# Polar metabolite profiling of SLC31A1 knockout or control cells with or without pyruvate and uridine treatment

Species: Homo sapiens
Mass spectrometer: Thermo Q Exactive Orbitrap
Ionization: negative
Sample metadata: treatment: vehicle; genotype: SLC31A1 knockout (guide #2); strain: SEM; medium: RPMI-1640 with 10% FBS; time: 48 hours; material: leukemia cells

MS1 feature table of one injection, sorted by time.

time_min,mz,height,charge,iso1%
1.84,394.007,9.0e4,-,-
1.84,821.579,7.1e5,-,-
1.84,848.609,5.6e5,-,-
1.84,122.991,2.3e5,-,-
1.84,393.022,2.3e5,-,-
1.84,350.985,2.3e5,-,-
1.84,226.030,2.2e5,-,-
1.84,639.901,1.7e5,-,-
1.84,94.114,1.7e5,-,-
1.84,378.805,1.2e5,-,-
1.84,790.550,1.2e5,-,-
1.84,176.028,1.2e5,-,-
1.84,851.005,1.0e5,-,-
1.84,115.040,9.0e4,-,-
1.84,248.582,8.9e4,-,-
1.84,786.534,8.5e4,-,-
1.84,154.087,8.2e4,-,-
1.84,556.326,7.9e4,-,-
1.84,273.478,7.9e4,-,-
1.86,349.978,2.6e5,-,-
1.86,426.988,1.7e5,-,-
1.86,332.975,1.4e5,-,-
1.86,226.000,1.0e5,-,-
1.86,422.904,9.0e4,3,72
1.87,135.030,6.4e5,-,-
1.87,847.598,4.6e5,-,-
1.87,456.973,4.5e5,1,27
1.87,199.171,3.1e5,-,-
1.87,742.543,3.1e5,-,-
1.87,352.982,2.2e5,-,-
1.87,503.973,2.1e5,-,-
1.87,872.607,1.6e5,-,-
1.87,423.225,1.6e5,-,-
1.87,379.201,1.6e5,-,-
1.87,257.981,1.4e5,-,-
1.87,363.978,1.3e5,-,-
1.87,210.041,1.3e5,-,-
1.87,716.527,1.1e5,-,-
1.87,153.989,9.8e4,-,-
1.87,277.975,7.7e4,-,-
1.89,485.992,2.6e5,-,-
1.89,225.995,9.2e4,-,-
1.89,423.021,3.7e5,-,-
1.89,251.483,1.6e5,-,-
1.89,185.155,1.5e5,-,-
1.89,505.970,1.0e5,-,-
1.89,378.819,1.0e5,-,-
1.89,223.029,8.7e4,-,-
1.89,226.034,8.6e4,-,-
1.89,236.484,8.6e4,-,-
1.89,486.941,8.3e4,-,-
1.92,123.056,7.8e4,-,-
1.92,96.009,7.8e4,-,-
1.94,80.965,6.4e5,-,-
1.94,200.998,1.8e5,-,-
1.94,458.971,1.8e5,-,-
1.94,745.561,1.6e5,-,-
1.94,108.004,1.6e5,-,-
1.94,354.963,1.2e5,-,-
1.94,126.020,1.1e5,-,-
1.94,233.155,1.1e5,-,-
1.94,183.139,1.1e5,-,-
1.94,111.020,1.0e5,-,-
1.94,156.001,9.5e4,-,-
1.94,156.996,9.3e4,-,-
1.94,854.598,8.2e4,-,-
1.94,171.066,7.6e4,-,-
1.94,145.051,7.6e4,-,-
1.96,376.973,7.8e4,-,-
1.97,334.002,1.4e5,-,-
1.97,379.212,8.4e4,-,-
1.97,262.064,8.1e4,-,-
1.99,426.989,1.3e5,-,-
1.99,551.959,1.2e5,-,-
1.99,143.108,8.0e5,-,-
1.99,171.139,6.0e5,-,-
1.99,744.558,2.6e5,-,-
1.99,88.988,1.3e5,-,-
1.99,154.996,1.2e5,-,-
1.99,422.765,1.1e5,-,-
1.99,173.009,9.1e4,-,-
1.99,806.561,9.0e4,-,-
1.99,280.048,8.7e4,-,-
1.99,591.945,7.6e4,-,-
2.02,192.049,1.5e6,-,-
2.02,212.012,2.5e5,1,17
2.02,96.977,1.4e5,-,-
2.02,221.082,7.8e4,-,-
2.04,333.092,1.0e6,1,16
2.04,323.035,1.7e5,-,-
2.04,336.012,8.4e4,-,-
2.04,274.066,7.7e4,-,-
2.06,482.254,1.2e5,-,-
2.07,209.009,3.3e5,-,-
2.07,393.982,1.6e5,-,-
2.07,112.988,1.2e5,-,-
2.07,770.060,1.1e5,-,-
2.07,185.119,1.0e5,-,-
2.07,254.052,9.7e4,-,-
2.07,194.045,7.8e4,-,-
